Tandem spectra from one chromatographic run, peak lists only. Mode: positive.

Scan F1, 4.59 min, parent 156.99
1) 73.0290[5.8]
2) 74.9381[31.2]
3) 78.9975[13.0]
4) 92.9485[9.1]
5) 97.0080[25.4]
6) 106.9922[65.5]
7) 115.9643[100.0]
8) 125.0026[80.3]
9) 133.9747[18.2]

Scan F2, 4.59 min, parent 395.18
1) 98.0968[100.0]
2) 99.1002[4.2]
3) 182.1537[13.6]
4) 195.0993[5.4]
5) 311.1171[55.8]

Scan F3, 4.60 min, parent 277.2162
1) 67.0547[50.0]
2) 69.0703[34.2]
3) 79.0547[46.2]
4) 81.0703[75.9]
5) 83.0858[33.6]
6) 91.0545[35.2]
7) 93.0702[100.0]
8) 95.0858[62.4]
9) 105.0699[30.8]
10) 107.0857[77.2]
11) 109.1012[39.9]
12) 121.1011[68.6]
13) 133.1010[48.0]
14) 135.1170[61.9]
15) 147.1169[42.3]
16) 149.1323[35.1]
17) 235.1683[36.5]
18) 277.2158[41.5]

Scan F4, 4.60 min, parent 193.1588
1) 69.0704[19.3]
2) 71.0498[32.9]
3) 81.0704[22.2]
4) 85.0652[19.9]
5) 93.0702[17.2]
6) 95.0859[26.0]
7) 105.0702[17.6]
8) 107.0860[24.4]
9) 107.9603[19.0]
10) 109.0649[29.6]
11) 109.1014[40.6]
12) 119.0856[39.1]
13) 123.0807[16.7]
14) 123.1170[41.5]
15) 133.1011[37.8]
16) 135.1167[68.5]
17) 175.1481[70.4]
18) 193.1585[100.0]

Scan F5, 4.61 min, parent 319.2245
1) 60.0450[5.7]
2) 61.0114[8.1]
3) 89.0604[9.6]
4) 319.2239[100.0]

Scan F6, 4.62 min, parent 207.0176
1) 115.9641[100.0]
2) 133.9745[26.7]
3) 174.9846[8.9]
4) 184.9691[68.0]

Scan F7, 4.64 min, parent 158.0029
1) 55.9351[12.2]
2) 74.9380[9.9]
3) 78.9975[19.1]
4) 97.0079[32.4]
5) 106.9922[96.4]
6) 115.9642[22.8]
7) 117.9596[10.1]
8) 125.0025[100.0]
9) 128.9507[14.6]
10) 135.9453[7.2]
11) 146.9611[4.1]

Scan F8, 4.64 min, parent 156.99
1) 74.9380[32.3]
2) 78.9975[12.6]
3) 92.9484[10.2]
4) 97.0079[24.4]
5) 106.9922[65.5]
6) 115.9642[100.0]
7) 125.0025[70.6]
8) 133.9746[16.4]

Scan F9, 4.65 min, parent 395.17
1) 98.0967[100.0]
2) 182.1536[16.8]
3) 311.1167[56.1]

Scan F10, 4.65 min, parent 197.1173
1) 55.0549[14.9]
2) 57.0341[13.3]
3) 57.0706[16.0]
4) 67.0548[24.5]
5) 69.0704[15.7]
6) 71.0496[20.1]
7) 81.0340[10.8]
8) 81.0703[100.0]
9) 95.0496[16.7]
10) 95.0858[53.5]
11) 99.0443[48.8]
12) 109.0649[17.2]
13) 113.0599[11.5]
14) 123.1169[36.2]
15) 169.1006[11.8]
16) 174.9849[17.0]
17) 182.0727[22.2]
18) 197.1170[35.1]

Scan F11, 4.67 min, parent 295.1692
1) 67.0548[56.5]
2) 69.0704[51.7]
3) 81.0703[66.0]
4) 83.0859[37.2]
5) 95.0858[100.0]
6) 109.1013[51.9]
7) 111.0805[44.4]
8) 121.1014[43.9]
9) 185.0964[38.1]
10) 197.0961[49.3]
11) 209.0962[41.0]
12) 211.1115[92.7]
13) 223.1114[38.4]
14) 235.1120[34.8]
15) 251.1432[48.2]
16) 262.1348[41.5]
17) 277.1589[50.8]
18) 295.1699[36.3]

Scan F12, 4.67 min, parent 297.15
1) 81.0703[4.9]
2) 95.0860[4.7]
3) 145.0648[6.2]
4) 153.0695[5.0]
5) 169.1013[10.6]
6) 171.0802[64.1]
7) 179.0855[6.8]
8) 182.0721[10.7]
9) 185.0963[10.5]
10) 195.0808[7.0]
11) 197.0958[100.0]
12) 198.0996[8.4]
13) 209.0963[10.0]
14) 221.0957[6.7]
15) 225.0907[22.6]
16) 236.1186[5.5]
17) 251.1428[7.9]
18) 261.1273[7.3]

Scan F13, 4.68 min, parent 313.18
1) 183.0809[7.1]
2) 197.0959[37.5]
3) 198.0994[8.7]
4) 211.1115[7.5]
5) 213.1272[4.3]
6) 225.1263[8.7]
7) 239.1427[100.0]
8) 240.1460[30.5]

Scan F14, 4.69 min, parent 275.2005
1) 64.0734[26.7]
2) 64.0771[66.2]
3) 79.0545[26.8]
4) 81.0702[33.2]
5) 91.0546[46.4]
6) 93.0701[31.2]
7) 95.0858[31.5]
8) 105.0701[80.1]
9) 107.0856[36.7]
10) 109.1012[25.3]
11) 117.0700[23.0]
12) 119.0857[75.5]
13) 131.0854[29.2]
14) 133.1011[100.0]
15) 147.1165[71.7]
16) 159.1167[22.7]
17) 161.1321[27.1]
18) 275.2005[82.6]

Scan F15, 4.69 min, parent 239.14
1) 56.9654[6.9]
2) 57.0706[7.1]
3) 69.0704[26.7]
4) 84.9601[13.7]
5) 155.0851[12.3]
6) 169.1008[20.5]
7) 182.0728[20.0]
8) 183.0805[52.0]
9) 195.0801[12.0]
10) 196.0866[12.5]
11) 197.0958[100.0]
12) 198.1000[13.5]
13) 209.0955[14.4]
14) 210.1034[13.4]
15) 211.1115[20.7]
16) 224.1193[32.5]
17) 225.1261[17.7]
18) 239.1427[88.7]

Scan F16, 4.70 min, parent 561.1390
1) 64.0068[14.0]
2) 64.0104[62.5]
3) 443.0742[23.0]
4) 444.0810[19.6]
5) 446.0620[7.8]
6) 454.0646[7.0]
7) 455.0757[7.3]
8) 457.0524[10.4]
9) 461.0859[100.0]
10) 462.0914[9.9]
11) 468.0839[9.7]
12) 471.0685[39.3]
13) 472.0745[20.5]
14) 475.1035[17.3]
15) 476.1097[14.6]
16) 486.0931[20.2]
17) 487.0995[10.6]
18) 501.1175[56.1]

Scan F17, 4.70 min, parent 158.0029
1) 55.9351[10.3]
2) 74.9380[9.6]
3) 78.9975[17.8]
4) 97.0079[32.3]
5) 106.9922[95.3]
6) 115.9642[23.4]
7) 117.9596[11.1]
8) 125.0025[100.0]
9) 128.9507[13.7]
10) 133.9746[4.2]
11) 135.9452[6.5]
12) 146.9611[4.0]

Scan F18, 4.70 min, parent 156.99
1) 74.9380[32.6]
2) 78.9975[12.0]
3) 92.9484[10.5]
4) 97.0079[24.9]
5) 106.9922[66.1]
6) 115.9642[100.0]
7) 125.0025[71.7]
8) 133.9745[17.8]

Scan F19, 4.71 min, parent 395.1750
1) 65.0510[6.5]
2) 98.0967[100.0]
3) 182.1539[15.2]
4) 311.1169[51.8]

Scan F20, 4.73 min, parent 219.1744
1) 85.0652[29.9]
2) 95.0858[51.8]
3) 105.0701[37.0]
4) 107.0856[38.9]
5) 109.1014[74.0]
6) 119.0856[64.0]
7) 121.1010[33.2]
8) 133.1012[31.7]
9) 134.9561[55.5]
10) 145.1011[28.8]
11) 150.9513[40.1]
12) 159.0067[29.3]
13) 159.1166[53.0]
14) 161.1325[79.3]
15) 177.1635[35.5]
16) 192.9621[31.3]
17) 201.1633[55.2]
18) 219.1738[100.0]

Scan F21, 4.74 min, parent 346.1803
1) 114.0918[2.9]
2) 148.0747[2.0]
3) 159.1041[3.5]
4) 171.0811[2.3]
5) 185.0961[11.9]
6) 199.1122[9.0]
7) 273.1143[2.3]
8) 286.1222[8.1]
9) 288.1376[32.9]
10) 289.1409[2.9]
11) 300.1360[1.9]
12) 302.1533[2.6]
13) 303.1604[5.9]
14) 313.1430[2.6]
15) 328.1689[25.8]
16) 329.1744[2.3]
17) 331.1576[1.8]
18) 346.1797[100.0]

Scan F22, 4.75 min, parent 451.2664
1) 63.9297[100.0]
2) 167.0497[5.3]
3) 172.0237[5.1]
4) 391.2465[27.9]
5) 400.1506[5.4]
6) 451.2649[22.6]

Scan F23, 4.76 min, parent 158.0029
1) 55.9351[10.9]
2) 74.9381[9.8]
3) 76.9335[4.1]
4) 78.9975[19.3]
5) 97.0080[31.8]
6) 106.9922[100.0]
7) 115.9642[26.6]
8) 117.9597[10.7]
9) 125.0026[97.8]
10) 128.9508[13.2]
11) 135.9454[6.7]

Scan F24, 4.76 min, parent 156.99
1) 74.9381[30.9]
2) 78.9975[10.7]
3) 92.9485[10.5]
4) 97.0080[19.9]
5) 106.9922[54.4]
6) 115.9643[100.0]
7) 125.0026[60.7]
8) 133.9746[17.3]

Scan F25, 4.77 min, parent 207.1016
1) 115.9644[11.3]
2) 133.1012[4.5]
3) 161.0960[100.0]
4) 162.0994[7.1]
5) 184.9692[6.2]
6) 189.0909[86.9]
7) 190.0943[6.9]
8) 207.1015[11.5]

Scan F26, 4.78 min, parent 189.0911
1) 105.0702[9.0]
2) 121.0649[4.2]
3) 133.1013[13.5]
4) 146.0726[8.1]
5) 161.0960[100.0]
6) 162.0996[6.0]
7) 189.0907[20.8]

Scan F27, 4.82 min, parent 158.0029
1) 55.9351[10.4]
2) 74.9380[10.4]
3) 76.9334[4.2]
4) 78.9975[18.7]
5) 97.0079[31.7]
6) 102.0915[4.2]
7) 106.9922[98.5]
8) 115.9642[27.9]
9) 117.9596[12.6]
10) 125.0025[100.0]
11) 128.9507[12.4]
12) 133.9745[4.7]
13) 135.9453[5.7]

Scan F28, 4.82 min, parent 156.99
1) 74.9380[33.5]
2) 78.9975[12.9]
3) 92.9485[10.4]
4) 97.0079[21.9]
5) 106.9922[65.7]
6) 115.9642[100.0]
7) 125.0026[70.2]
8) 133.9746[17.2]

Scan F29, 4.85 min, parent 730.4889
1) 60.0451[100.0]
2) 81.0703[4.9]
3) 95.0859[7.9]
4) 280.2633[22.7]
5) 298.2735[17.7]
6) 316.2842[23.2]

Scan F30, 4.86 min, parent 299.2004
1) 57.0705[16.1]
2) 60.0451[21.9]
3) 64.0043[18.3]
4) 83.0860[15.1]
5) 147.0803[73.7]
6) 173.0960[40.4]
7) 184.0883[15.4]
8) 185.0959[18.4]
9) 187.1114[38.5]
10) 197.0960[14.9]
11) 199.1116[100.0]
12) 201.1274[38.3]
13) 211.1116[53.7]
14) 213.1273[55.0]
15) 225.1271[22.5]
16) 239.1423[15.2]
17) 281.1897[25.9]
18) 299.1992[22.4]

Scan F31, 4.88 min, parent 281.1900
1) 69.0705[17.2]
2) 81.0705[16.7]
3) 95.0859[48.3]
4) 109.1015[29.9]
5) 133.1011[19.4]
6) 147.0807[14.7]
7) 161.0960[18.5]
8) 173.0960[42.2]
9) 185.0962[20.9]
10) 187.1119[29.1]
11) 197.0960[43.0]
12) 197.1323[23.2]
13) 199.1116[43.7]
14) 211.1117[89.9]
15) 225.1271[100.0]
16) 238.1353[14.8]
17) 239.1429[56.4]
18) 281.1897[89.1]

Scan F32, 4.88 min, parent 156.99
1) 74.9381[32.4]
2) 78.9976[10.4]
3) 92.9485[11.0]
4) 97.0080[19.0]
5) 106.9923[53.7]
6) 115.9643[100.0]
7) 125.0027[60.3]
8) 133.9747[17.4]

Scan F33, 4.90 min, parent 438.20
1) 81.0706[4.0]
2) 95.0857[5.9]
3) 109.1011[4.4]
4) 159.1165[4.1]
5) 303.1188[8.6]
6) 330.7174[3.8]
7) 438.1965[100.0]

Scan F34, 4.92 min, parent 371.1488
1) 137.0595[4.1]
2) 151.0389[31.4]
3) 223.1111[14.7]
4) 251.1064[14.8]
5) 253.0856[4.2]
6) 268.1086[4.3]
7) 268.2635[8.2]
8) 269.0796[4.3]
9) 270.0884[21.4]
10) 279.1009[4.5]
11) 283.0959[100.0]
12) 283.1321[92.1]
13) 284.1027[36.4]
14) 284.1355[7.1]
15) 285.1070[10.5]
16) 296.1024[6.0]
17) 310.1192[4.6]
18) 311.1268[20.2]

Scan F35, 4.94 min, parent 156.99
1) 74.9381[31.7]
2) 78.9975[11.1]
3) 92.9484[9.7]
4) 97.0079[18.7]
5) 106.9922[57.6]
6) 115.9642[100.0]
7) 125.0026[62.9]
8) 133.9746[17.9]

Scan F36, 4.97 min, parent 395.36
1) 98.0967[100.0]
2) 120.0809[4.2]
3) 180.1741[5.2]
4) 182.1538[15.9]
5) 197.2010[82.3]
6) 198.2039[5.2]
7) 311.1168[50.8]
8) 312.1215[5.2]
9) 377.3524[36.5]
10) 395.3622[25.0]

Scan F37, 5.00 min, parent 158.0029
1) 55.9351[9.3]
2) 74.9380[11.3]
3) 76.9335[4.7]
4) 78.9975[18.1]
5) 97.0079[32.3]
6) 102.0916[4.5]
7) 106.9922[90.9]
8) 115.9642[29.9]
9) 117.9596[13.7]
10) 125.0025[100.0]
11) 128.9507[11.4]
12) 133.9746[5.0]
13) 135.9453[5.7]

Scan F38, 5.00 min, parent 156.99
1) 74.9380[31.3]
2) 78.9975[9.6]
3) 92.9484[9.6]
4) 97.0079[17.1]
5) 106.9922[49.3]
6) 115.9642[100.0]
7) 125.0025[52.5]
8) 133.9746[16.2]

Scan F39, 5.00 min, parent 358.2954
1) 60.0450[100.0]
2) 67.0548[6.5]
3) 69.0704[5.9]
4) 72.0448[4.2]
5) 74.0606[10.9]
6) 79.0547[4.9]
7) 80.0501[4.1]
8) 81.0703[14.7]
9) 93.0702[6.4]
10) 95.0859[12.0]
11) 102.0555[22.3]
12) 107.0859[4.5]
13) 109.1015[6.3]
14) 262.2531[13.1]
15) 280.2639[11.2]

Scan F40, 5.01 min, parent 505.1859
1) 105.0337[100.0]
2) 201.0913[14.7]
3) 229.0862[19.2]
4) 248.0830[6.6]
5) 262.0981[12.0]
6) 263.1067[17.2]
7) 290.0934[14.6]
8) 291.1006[26.7]
9) 307.0955[13.8]
10) 308.1034[15.6]
11) 323.1262[14.0]
12) 336.0986[15.1]
13) 337.1054[25.4]
14) 350.1145[11.0]
15) 351.1221[16.6]
16) 353.1013[30.0]
17) 368.1249[40.6]
18) 383.1497[42.6]

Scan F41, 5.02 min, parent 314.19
1) 147.0806[4.4]
2) 160.0881[4.3]
3) 185.0960[18.5]
4) 187.1115[4.3]
5) 199.1116[58.4]
6) 200.1154[4.8]
7) 213.1272[11.7]
8) 214.1350[15.2]
9) 227.1068[7.5]
10) 227.1423[7.6]
11) 241.1584[100.0]
12) 242.1629[11.4]
13) 268.2632[27.1]
14) 269.2665[7.2]

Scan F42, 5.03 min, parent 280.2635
1) 55.0549[25.5]
2) 56.0502[21.8]
3) 57.0706[14.9]
4) 67.0549[53.7]
5) 69.0705[45.8]
6) 79.0547[26.0]
7) 81.0703[64.5]
8) 82.0656[18.1]
9) 83.0859[30.7]
10) 91.0546[17.2]
11) 93.0703[27.8]
12) 95.0859[60.7]
13) 97.1014[16.0]
14) 109.1015[24.2]
15) 121.1012[16.9]
16) 250.2527[24.4]
17) 262.2534[17.1]
18) 280.2632[100.0]

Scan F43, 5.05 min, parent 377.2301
1) 73.9967[5.0]
2) 133.1004[5.0]
3) 182.8500[4.7]
4) 317.2038[24.3]
5) 371.8348[5.4]
6) 377.2295[100.0]

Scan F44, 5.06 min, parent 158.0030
1) 55.9351[9.0]
2) 74.9381[12.5]
3) 76.9335[4.5]
4) 78.9975[17.3]
5) 97.0079[32.2]
6) 106.9922[88.1]
7) 115.9643[31.5]
8) 117.9597[15.5]
9) 125.0026[100.0]
10) 128.9508[10.9]
11) 133.9746[5.8]
12) 135.9453[5.1]

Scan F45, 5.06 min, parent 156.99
1) 74.9381[30.8]
2) 78.9976[9.1]
3) 92.9485[9.4]
4) 97.0080[15.9]
5) 106.9922[49.0]
6) 115.9643[100.0]
7) 125.0026[56.5]
8) 133.9746[17.8]

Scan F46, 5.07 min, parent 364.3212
1) 88.0761[7.3]
2) 91.0547[100.0]
3) 102.0916[5.7]
4) 118.0863[5.4]
5) 242.2485[13.1]
6) 254.2479[4.0]
7) 256.2632[53.2]
8) 272.2581[34.1]
9) 364.3209[27.9]

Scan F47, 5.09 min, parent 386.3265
1) 69.0705[4.1]
2) 74.0606[11.2]
3) 81.0704[4.2]
4) 84.0814[11.2]
5) 86.0607[4.7]
6) 88.0762[5.0]
7) 95.0860[4.6]
8) 112.0759[33.9]
9) 114.0915[55.4]
10) 126.0917[5.6]
11) 130.0863[100.0]
12) 332.2961[10.3]
13) 350.3051[11.4]
14) 368.3158[26.3]

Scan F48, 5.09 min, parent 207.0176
1) 115.9643[100.0]
2) 133.9747[20.1]
3) 161.0958[4.6]
4) 174.9846[6.6]
5) 184.9691[26.0]

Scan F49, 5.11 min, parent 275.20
1) 67.0549[24.5]
2) 69.0704[22.6]
3) 79.0548[23.5]
4) 81.0704[39.4]
5) 91.0547[41.2]
6) 93.0704[41.1]
7) 95.0858[36.9]
8) 105.0702[61.4]
9) 107.0860[38.5]
10) 109.0646[27.9]
11) 119.0858[49.6]
12) 121.1016[22.8]
13) 131.0852[24.2]
14) 133.1013[72.9]
15) 145.1013[38.4]
16) 147.1168[70.0]
17) 159.1169[30.9]
18) 275.2002[100.0]

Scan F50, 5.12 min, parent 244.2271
1) 57.0706[16.7]
2) 62.0607[100.0]
3) 71.0861[9.4]
4) 85.1017[6.9]
5) 95.0859[7.7]
6) 109.1014[4.6]
7) 226.2160[4.8]
8) 227.2004[11.3]

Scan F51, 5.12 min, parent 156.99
1) 74.9381[30.7]
2) 78.9975[7.7]
3) 92.9485[10.4]
4) 97.0080[15.1]
5) 106.9922[42.6]
6) 115.9643[100.0]
7) 125.0026[48.7]
8) 133.9747[18.0]

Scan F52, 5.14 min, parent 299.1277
1) 195.0650[100.0]
2) 229.1223[10.6]
3) 299.1272[11.0]

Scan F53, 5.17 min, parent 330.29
1) 56.0502[4.2]
2) 60.0451[14.7]
3) 74.0606[100.0]
4) 75.0639[21.3]

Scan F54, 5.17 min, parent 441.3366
1) 57.0705[16.2]
2) 69.0704[20.2]
3) 81.0704[70.2]
4) 83.0861[8.3]
5) 85.0654[15.7]
6) 95.0860[100.0]
7) 109.1014[40.9]
8) 121.1017[14.5]
9) 123.1171[41.4]
10) 133.1006[7.0]
11) 135.1167[16.9]
12) 137.1326[94.6]
13) 145.1008[7.1]
14) 147.1172[6.9]
15) 185.1323[13.0]
16) 199.1485[8.1]
17) 215.1432[8.1]
18) 418.1436[7.5]

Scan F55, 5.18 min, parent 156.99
1) 74.9381[31.1]
2) 78.9976[7.5]
3) 92.9486[9.0]
4) 97.0081[14.1]
5) 106.9923[42.6]
6) 115.9644[100.0]
7) 125.0027[47.4]
8) 133.9747[18.4]

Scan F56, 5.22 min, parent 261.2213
1) 67.0549[53.2]
2) 79.0548[56.8]
3) 81.0704[72.0]
4) 93.0703[100.0]
5) 95.0859[63.5]
6) 107.0859[80.9]
7) 109.1015[33.3]
8) 119.0857[25.7]
9) 121.1014[92.0]
10) 131.0856[24.1]
11) 133.1012[25.4]
12) 135.1169[76.2]
13) 145.1012[28.4]
14) 149.1325[69.8]
15) 161.1326[28.4]
16) 163.1481[46.0]
17) 243.2108[62.3]
18) 261.2212[69.1]

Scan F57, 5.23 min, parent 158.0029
1) 55.9351[7.7]
2) 74.9381[13.4]
3) 76.9335[5.7]
4) 78.9976[17.7]
5) 92.9485[4.1]
6) 97.0080[31.0]
7) 102.0916[4.4]
8) 106.9923[90.0]
9) 115.9643[36.8]
10) 117.9597[17.1]
11) 125.0027[100.0]
12) 128.9509[10.2]
13) 133.9747[5.9]
14) 135.9453[5.1]

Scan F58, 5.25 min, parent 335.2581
1) 57.0342[30.8]
2) 67.0548[68.8]
3) 79.0547[20.6]
4) 81.0704[100.0]
5) 83.0860[18.5]
6) 93.0702[33.9]
7) 95.0859[97.4]
8) 107.0856[36.7]
9) 109.1013[45.3]
10) 121.1010[46.2]
11) 133.1011[20.4]
12) 135.1166[51.8]
13) 147.1171[18.7]
14) 149.1321[23.5]
15) 161.1326[18.3]
16) 163.1478[17.4]
17) 261.2214[34.9]
18) 335.2580[20.9]

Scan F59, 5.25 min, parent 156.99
1) 74.9381[31.7]
2) 78.9975[7.5]
3) 92.9485[10.6]
4) 97.0079[14.1]
5) 106.9922[41.8]
6) 115.9643[100.0]
7) 125.0026[47.7]
8) 133.9746[17.2]

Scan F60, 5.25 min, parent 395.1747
1) 98.0968[100.0]
2) 182.1538[15.4]
3) 311.1168[50.2]

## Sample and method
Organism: Euphorbiaceae
MS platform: Q-Exactive Plus
Study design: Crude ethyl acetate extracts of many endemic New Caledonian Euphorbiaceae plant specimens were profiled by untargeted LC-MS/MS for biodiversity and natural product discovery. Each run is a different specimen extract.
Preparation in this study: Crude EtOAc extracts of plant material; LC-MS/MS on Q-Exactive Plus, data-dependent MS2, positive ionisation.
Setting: New Caledonia
Method: Q-Exactive Plus, ddMS2, positive mode
Extract: ethyl acetate
Material: plant crude extract
Dataset: New Caledonian Euphorbiaceae part2
